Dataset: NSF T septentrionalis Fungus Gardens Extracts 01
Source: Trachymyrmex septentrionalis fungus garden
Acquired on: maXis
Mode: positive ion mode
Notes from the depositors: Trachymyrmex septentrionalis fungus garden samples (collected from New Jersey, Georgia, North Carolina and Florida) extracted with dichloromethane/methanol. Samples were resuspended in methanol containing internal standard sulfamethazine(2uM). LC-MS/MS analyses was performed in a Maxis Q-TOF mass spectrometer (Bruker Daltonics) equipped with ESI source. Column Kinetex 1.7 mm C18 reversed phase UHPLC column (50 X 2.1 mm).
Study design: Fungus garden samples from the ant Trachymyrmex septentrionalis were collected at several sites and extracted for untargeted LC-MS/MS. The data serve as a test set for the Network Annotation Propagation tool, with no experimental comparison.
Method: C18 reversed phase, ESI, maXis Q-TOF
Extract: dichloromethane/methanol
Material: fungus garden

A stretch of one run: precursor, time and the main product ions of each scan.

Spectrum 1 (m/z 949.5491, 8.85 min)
184.074:9 186.113:7 243.172:6 279.239:7 311.296:9 312.292:8 317.221:7 649.302:6 667.552:9 679.567:7 680.568:7 703.599:6 760.486:11 949.554:100

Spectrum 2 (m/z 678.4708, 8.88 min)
237.219:3 247.243:3 265.252:10 273.204:3 339.291:6 353.270:24 354.273:5 381.299:100 382.305:19 519.441:3 537.452:3

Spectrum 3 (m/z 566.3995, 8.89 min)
191.143:100 193.149:10 197.089:14 203.121:10 239.142:63 240.151:10 252.126:10 295.211:10 351.269:27 384.339:10 399.269:30 415.266:12 455.018:10 520.322:10

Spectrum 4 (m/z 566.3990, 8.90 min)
191.143:100 197.081:24 218.155:12 230.079:12 239.143:20 265.166:24 309.328:10 325.247:13 351.273:14 388.219:11 399.276:59 415.262:17 563.536:14 564.557:11

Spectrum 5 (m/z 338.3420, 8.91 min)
184.167:17 184.212:6 200.204:8 201.025:8 235.114:6 239.228:7 240.229:8 241.240:7 254.253:7 256.263:21 282.278:11 297.336:11 336.313:9 338.339:100

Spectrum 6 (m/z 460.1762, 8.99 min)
181.060:3 189.128:24 190.130:8 204.093:3 222.104:3 237.128:100 238.131:15 300.050:4 325.162:3 348.056:4 404.114:66 405.115:21 406.106:6 460.174:15

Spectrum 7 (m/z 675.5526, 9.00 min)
349.272:100 350.274:14 351.282:6 355.284:17

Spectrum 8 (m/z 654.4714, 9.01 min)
226.069:3 244.080:50 245.084:6 311.294:100 312.296:17 511.428:2 618.466:3 636.467:2 654.470:87

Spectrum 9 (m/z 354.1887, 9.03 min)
166.076:2 200.057:2 228.048:39 229.054:4 230.053:2 254.065:1 268.081:15 269.100:1 274.213:2 282.095:3 283.105:3 297.149:1 301.082:1 354.187:100

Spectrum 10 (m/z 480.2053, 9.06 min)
171.121:10 181.112:9 183.118:10 185.149:7 187.146:7 197.137:10 211.155:5 221.135:6 295.211:100 295.251:6 296.213:11 313.221:51 314.223:6 398.214:6

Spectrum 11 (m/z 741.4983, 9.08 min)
195.004:7 386.334:2 551.506:12 552.504:6 575.501:2 594.379:4 599.504:2 600.502:2 601.522:3 603.525:3 701.434:2 720.514:2 739.460:3 741.498:100

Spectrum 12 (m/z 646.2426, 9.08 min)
308.152:3 312.126:2 343.199:2 361.973:3 404.195:3 438.174:100 438.231:3 439.179:27 440.172:11 441.175:2 503.329:2 517.372:2 643.467:2 646.243:24
